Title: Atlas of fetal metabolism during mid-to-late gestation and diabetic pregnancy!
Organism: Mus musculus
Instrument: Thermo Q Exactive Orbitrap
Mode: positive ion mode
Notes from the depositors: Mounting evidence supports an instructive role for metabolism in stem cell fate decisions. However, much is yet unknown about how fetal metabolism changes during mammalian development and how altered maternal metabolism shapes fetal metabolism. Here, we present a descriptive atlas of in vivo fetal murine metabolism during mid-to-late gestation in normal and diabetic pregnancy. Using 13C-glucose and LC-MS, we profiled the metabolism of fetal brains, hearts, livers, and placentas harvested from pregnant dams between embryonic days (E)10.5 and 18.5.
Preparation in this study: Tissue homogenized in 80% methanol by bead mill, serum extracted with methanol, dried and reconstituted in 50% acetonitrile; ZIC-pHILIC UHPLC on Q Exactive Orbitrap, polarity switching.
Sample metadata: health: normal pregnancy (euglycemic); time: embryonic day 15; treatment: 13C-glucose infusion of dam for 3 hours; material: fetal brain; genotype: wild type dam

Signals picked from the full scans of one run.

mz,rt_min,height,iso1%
187.144,1.14,5.0e3,-
339.620,1.20,2.1e4,-
143.070,1.20,4.6e3,-
257.149,1.37,5.8e4,-
419.314,1.42,2.1e5,-
818.603,1.46,2.1e5,-
752.554,1.46,2.1e5,-
862.628,1.46,2.0e5,-
716.519,1.46,1.9e5,-
856.578,1.46,1.8e5,-
87.175,1.46,1.6e5,-
90.177,1.46,1.6e5,-
734.498,1.46,1.2e5,-
89.394,1.46,1.2e5,-
84.061,1.51,2.0e5,-
87.511,1.51,1.9e5,-
71.085,1.51,1.9e5,-
663.452,1.51,1.9e5,-
424.362,1.51,1.8e5,-
496.419,1.51,1.8e5,-
752.520,1.51,1.5e5,-
536.165,1.51,1.5e5,-
700.489,1.51,1.5e5,-
92.508,1.51,1.5e5,-
344.261,1.51,1.4e5,-
692.521,1.51,1.4e5,-
81.729,1.51,1.3e5,-
183.136,1.51,1.2e5,-
716.554,1.56,2.0e5,-
720.551,1.56,2.0e5,-
78.391,1.56,2.0e5,-
390.320,1.56,1.9e5,-
336.310,1.56,1.9e5,-
468.388,1.56,1.8e5,-
380.336,1.56,1.8e5,-
701.557,1.56,1.8e5,-
563.647,1.56,1.5e5,-
210.148,1.56,1.4e5,-
81.728,1.56,1.3e5,-
302.245,1.61,2.1e5,-
399.249,1.61,2.1e5,-
267.122,1.61,1.9e5,-
70.065,1.61,1.9e5,-
772.583,1.61,1.7e5,-
261.221,1.61,1.6e5,-
70.820,1.61,1.5e5,-
320.315,1.61,1.3e5,-
141.137,1.61,1.3e5,-
75.389,1.61,1.1e5,-
111.080,1.61,9.2e4,-
356.278,1.66,2.0e5,-
589.565,1.66,2.0e5,-
330.263,1.66,1.8e5,-
450.378,1.66,1.6e5,-
226.216,1.66,1.6e5,-
224.200,1.66,1.5e5,-
196.169,1.66,1.4e5,-
403.174,1.71,2.2e5,-
109.101,1.71,2.0e5,-
254.247,1.71,1.7e5,-
520.338,1.76,2.1e5,-
158.153,1.76,1.9e5,-
544.338,1.76,1.8e5,-
398.325,1.76,1.5e5,-
300.289,1.81,2.0e5,-
266.205,1.81,2.0e5,-
200.164,1.81,1.9e5,-
172.169,1.81,1.7e5,-
225.148,1.81,1.7e5,-
198.148,1.81,1.6e5,-
396.309,1.81,1.1e5,-
169.122,1.81,1.1e5,-
187.126,1.81,8.7e4,-
432.279,1.86,2.0e5,-
183.101,1.86,1.7e5,-
149.117,1.86,1.4e5,-
226.179,1.86,1.3e5,-
180.101,1.86,1.3e5,-
262.164,1.86,9.3e4,-
229.190,1.91,2.1e5,-
244.227,1.91,2.1e5,-
88.076,1.91,1.0e5,-
219.112,1.96,1.6e5,-
282.234,1.96,1.6e5,-
246.242,1.96,1.5e5,-
158.117,1.96,1.3e5,-
313.175,1.96,7.3e4,-
187.144,2.00,2.1e5,-
186.112,2.00,1.4e5,-
218.138,2.00,1.3e5,-
172.096,2.00,1.2e5,-
171.101,2.00,1.1e5,-
203.138,2.00,1.0e5,-
217.154,2.00,9.7e4,-
156.102,2.00,6.5e4,-
157.086,2.00,5.8e4,-
260.185,2.06,2.0e5,-
283.331,2.06,7.5e4,-
813.544,2.06,5.1e4,-
376.341,2.11,1.7e5,-
175.089,2.11,1.3e5,-
152.047,2.11,1.2e5,-
304.211,2.11,7.5e4,-
112.087,2.11,7.1e4,-
452.383,2.11,6.6e4,-
340.331,2.11,5.5e4,-
971.668,2.11,4.6e4,-
154.044,2.11,4.0e4,-
151.096,2.16,1.9e5,-
194.117,2.16,1.5e5,-
168.123,2.16,1.2e5,-
212.105,2.16,8.4e4,-
359.314,2.16,7.9e4,-
944.641,2.16,2.7e4,-
130.086,2.22,1.3e5,-
100.076,2.22,1.0e5,-
222.052,2.22,1.0e5,-
125.071,2.22,9.7e4,-
246.133,2.22,4.1e4,-
258.169,2.22,4.1e4,-
190.049,2.22,3.8e4,-
180.065,2.22,3.2e4,-
172.060,2.22,3.2e4,-
208.154,2.26,1.3e5,-
579.367,2.26,8.0e4,-
224.185,2.26,3.6e4,-
466.174,2.26,3.1e4,-
401.246,2.26,2.7e4,-
144.065,2.32,1.6e5,-
136.061,2.32,1.0e5,-
86.060,2.32,1.0e5,-
154.990,2.32,6.2e4,-
134.081,2.37,6.1e4,-
142.086,2.37,4.9e4,-
330.169,2.37,4.2e4,-
143.081,2.37,3.0e4,-
218.175,2.37,2.3e4,-
234.133,2.42,1.3e5,-
176.037,2.42,1.2e5,-
509.183,2.42,7.8e4,-
282.312,2.42,7.4e4,-
223.117,2.42,3.9e4,-
277.118,2.42,3.1e4,-
258.270,2.42,2.9e4,-
160.096,2.48,1.6e5,-
150.058,2.48,6.6e4,-
127.050,2.48,5.5e4,-
243.097,2.48,3.7e4,-
205.126,2.48,2.3e4,-
146.980,2.53,1.1e5,-
154.049,2.53,9.6e4,-
404.326,2.53,7.2e4,-
102.055,2.53,6.4e4,-
161.092,2.53,5.6e4,-
124.052,2.53,4.3e4,-
102.091,2.53,3.2e4,-
124.097,2.53,2.5e4,-
136.039,2.53,2.3e4,-
256.165,2.58,1.5e5,-
123.070,2.58,4.1e4,-
177.065,2.58,3.0e4,-
162.112,2.58,2.2e4,-
332.330,2.63,3.8e4,-
332.184,2.63,2.7e4,-
434.335,2.63,2.2e4,-
146.072,2.63,2.0e4,-
180.102,2.63,1.9e4,-
187.096,2.63,1.7e4,-
297.144,2.69,5.3e4,-
150.038,2.69,3.9e4,-
233.149,2.69,2.3e4,-
179.047,2.69,2.3e4,-
173.080,2.69,2.3e4,-
128.953,2.69,2.1e4,-
271.074,2.74,2.1e5,11
250.093,2.74,1.0e5,-
219.079,2.74,1.8e4,-
279.132,2.74,1.8e4,-
196.016,2.74,1.6e4,-
269.160,2.74,1.5e4,-
212.084,2.80,9.7e4,-
147.076,2.80,7.2e4,-
123.040,2.80,6.3e4,-
212.012,2.80,6.2e4,-
244.154,2.80,3.9e4,-
139.018,2.80,3.5e4,-
476.166,2.80,2.8e4,-
402.357,2.80,2.3e4,-
304.299,2.85,7.3e4,27
139.050,2.85,7.2e4,-
189.123,2.85,4.2e4,-
256.058,2.85,3.4e4,-
212.074,2.85,3.2e4,-
216.066,2.85,2.5e4,-
247.173,2.85,2.5e4,-
115.050,2.85,2.2e4,-
155.070,2.85,1.9e4,-
170.092,2.90,3.8e4,-
148.033,2.90,2.6e4,-
212.111,2.90,1.9e4,-
148.096,2.90,1.9e4,-
159.076,2.90,1.7e4,-
150.055,2.96,6.6e4,-
219.133,2.96,4.7e4,-
462.150,2.96,3.3e4,-
260.160,2.96,1.9e4,-
109.032,2.96,1.7e4,-
286.102,3.01,1.4e5,15
169.060,3.01,6.3e4,-
164.037,3.01,5.1e4,-
254.101,3.01,2.9e4,-
229.081,3.01,2.0e4,-
223.107,3.01,1.9e4,-
180.087,3.01,1.8e4,-
118.123,3.01,1.7e4,-
225.134,3.01,1.6e4,-
240.101,3.06,8.7e4,19
206.080,3.06,7.5e4,-
236.167,3.06,5.1e4,-
282.150,3.06,4.6e4,-
224.091,3.06,3.1e4,-
305.085,3.06,2.1e4,-
225.090,3.06,2.0e4,-
198.185,3.06,1.7e4,-
227.102,3.06,1.7e4,-
151.061,3.11,1.4e5,-
312.129,3.11,1.1e5,14
154.061,3.11,4.5e4,-
220.070,3.11,3.8e4,-
377.144,3.11,3.5e4,-
170.081,3.11,2.8e4,-
164.091,3.11,2.1e4,-
246.152,3.11,2.1e4,-
238.179,3.11,1.5e4,-
271.226,3.11,1.4e4,-
276.180,3.17,1.3e5,16
220.161,3.17,5.6e4,-
236.112,3.17,1.8e4,-
220.182,3.17,1.7e4,-
316.149,3.17,1.7e4,-
226.082,3.17,1.6e4,-
290.268,3.17,1.6e4,-
323.095,3.17,1.6e4,-
239.148,3.17,1.5e4,-
394.351,3.17,1.4e4,-
220.103,3.22,6.1e4,-
206.048,3.22,4.0e4,-
207.124,3.22,3.4e4,-
184.096,3.28,1.4e5,11
220.155,3.28,1.2e5,10
165.086,3.28,3.7e4,-
252.048,3.28,2.5e4,-
220.138,3.28,2.1e4,-
231.143,3.28,2.1e4,-
215.164,3.28,1.8e4,-
220.084,3.33,1.2e5,-
220.029,3.33,9.8e4,-
178.053,3.33,5.1e4,-
220.100,3.33,4.0e4,-
98.023,3.33,3.7e4,-
220.148,3.33,3.7e4,-
217.082,3.33,3.4e4,-
113.035,3.33,3.4e4,-
245.117,3.33,2.8e4,-
191.102,3.33,1.7e4,-
88.022,3.33,1.6e4,-
122.060,3.33,1.4e4,-
258.073,3.38,1.7e5,11
150.112,3.38,7.2e4,-
264.081,3.38,4.4e4,-
346.072,3.38,2.2e4,-
480.230,3.38,1.9e4,-
274.164,3.38,1.6e4,-
151.086,3.38,1.5e4,-
475.168,3.38,1.4e4,-
198.123,3.38,1.4e4,-
187.096,3.38,1.4e4,-
300.200,3.38,1.4e4,-
256.117,3.38,1.4e4,-
272.149,3.38,1.2e4,-
269.100,3.38,1.2e4,-
246.114,3.43,1.1e5,11
220.078,3.43,7.7e4,-
212.107,3.43,6.4e4,-
390.222,3.43,5.2e4,-
223.125,3.43,2.1e4,-
175.107,3.43,2.1e4,-
193.001,3.43,1.7e4,-
262.143,3.43,1.6e4,-
220.378,3.43,1.5e4,-
191.048,3.43,1.3e4,-
331.001,3.43,1.3e4,-
220.106,3.49,1.7e5,-
182.056,3.49,7.5e4,-
245.095,3.49,5.9e4,-
479.191,3.49,5.1e4,-
74.061,3.49,3.1e4,-
265.175,3.49,2.4e4,-
135.075,3.49,1.9e4,-
193.162,3.49,1.7e4,-
177.054,3.49,1.5e4,-
243.137,3.49,1.4e4,-
242.087,3.49,1.4e4,-
255.144,3.49,1.3e4,-
274.273,3.49,1.1e4,-
233.113,3.49,1.1e4,-
220.152,3.54,1.3e5,-
220.204,3.54,1.1e5,-
90.055,3.54,7.0e4,-
220.032,3.54,6.7e4,-
242.112,3.54,5.6e4,-
324.090,3.54,5.1e4,-
182.048,3.54,4.2e4,-
342.201,3.54,4.1e4,-
220.165,3.54,2.7e4,-
186.123,3.54,1.9e4,-
469.195,3.54,1.7e4,-
220.096,3.54,1.6e4,-
205.118,3.54,1.3e4,-
424.185,3.54,1.3e4,-
245.149,3.59,1.7e5,-
171.076,3.59,8.3e4,-
195.096,3.59,4.2e4,-
257.112,3.59,2.8e4,-
311.126,3.59,1.9e4,-
171.100,3.59,1.6e4,-
146.081,3.65,1.6e5,-
174.076,3.65,4.8e4,-
423.083,3.65,4.1e4,-
214.068,3.65,3.9e4,-
235.117,3.65,2.4e4,-
156.065,3.65,2.0e4,-
346.160,3.65,1.6e4,-
353.206,3.65,1.4e4,-
168.032,3.70,1.9e5,-
211.996,3.70,5.0e4,-
190.014,3.70,4.8e4,-
401.101,3.70,4.7e4,-
185.059,3.70,4.4e4,-
276.195,3.70,4.3e4,-
137.059,3.70,3.6e4,-
258.169,3.70,3.3e4,-
355.171,3.70,3.0e4,-
188.037,3.70,2.3e4,-
99.055,3.70,1.6e4,-
208.063,3.70,1.3e4,-
215.139,3.75,8.9e4,-
200.091,3.75,4.9e4,-
152.037,3.75,4.2e4,-
126.022,3.75,2.7e4,-
210.133,3.75,1.4e4,-
220.181,3.75,1.3e4,-
178.986,3.75,1.1e4,-
141.065,3.80,1.4e5,-
333.176,3.80,1.1e5,-
146.117,3.80,6.2e4,-
115.087,3.80,4.8e4,-
136.048,3.80,4.6e4,-
114.098,3.80,3.0e4,-
365.206,3.80,2.5e4,-
252.089,3.80,2.0e4,-
302.304,3.80,1.9e4,-
139.042,3.80,1.7e4,-
212.070,3.80,1.5e4,-
271.092,3.80,1.3e4,-
195.065,3.80,1.2e4,-
325.153,3.86,1.5e5,14
120.065,3.86,6.2e4,-
227.124,3.86,5.9e4,-
228.268,3.86,4.5e4,-
186.076,3.86,3.1e4,-
371.166,3.86,2.2e4,-
246.144,3.86,1.9e4,-
624.209,3.86,1.8e4,-
158.110,3.86,1.7e4,-
253.092,3.86,1.6e4,-
147.084,3.86,1.3e4,-
166.111,3.91,1.6e5,-
385.196,3.91,1.3e5,21
212.105,3.91,8.4e4,-
212.131,3.91,7.4e4,-
115.063,3.91,6.9e4,-
355.092,3.91,4.8e4,-
114.080,3.91,4.3e4,-
212.108,3.91,3.6e4,-
380.190,3.91,2.8e4,-
158.096,3.91,2.7e4,-
328.138,3.91,2.4e4,-
124.039,3.91,2.0e4,-
129.066,3.91,1.5e4,-
158.139,3.91,1.5e4,-
456.236,3.91,1.2e4,-
229.154,3.96,1.7e5,-
331.164,3.96,1.4e5,34
404.217,3.96,1.4e5,26
188.068,3.96,1.0e5,-
181.052,3.96,8.9e4,-
103.054,3.96,8.7e4,-
149.059,3.96,8.5e4,-
212.059,3.96,8.5e4,-
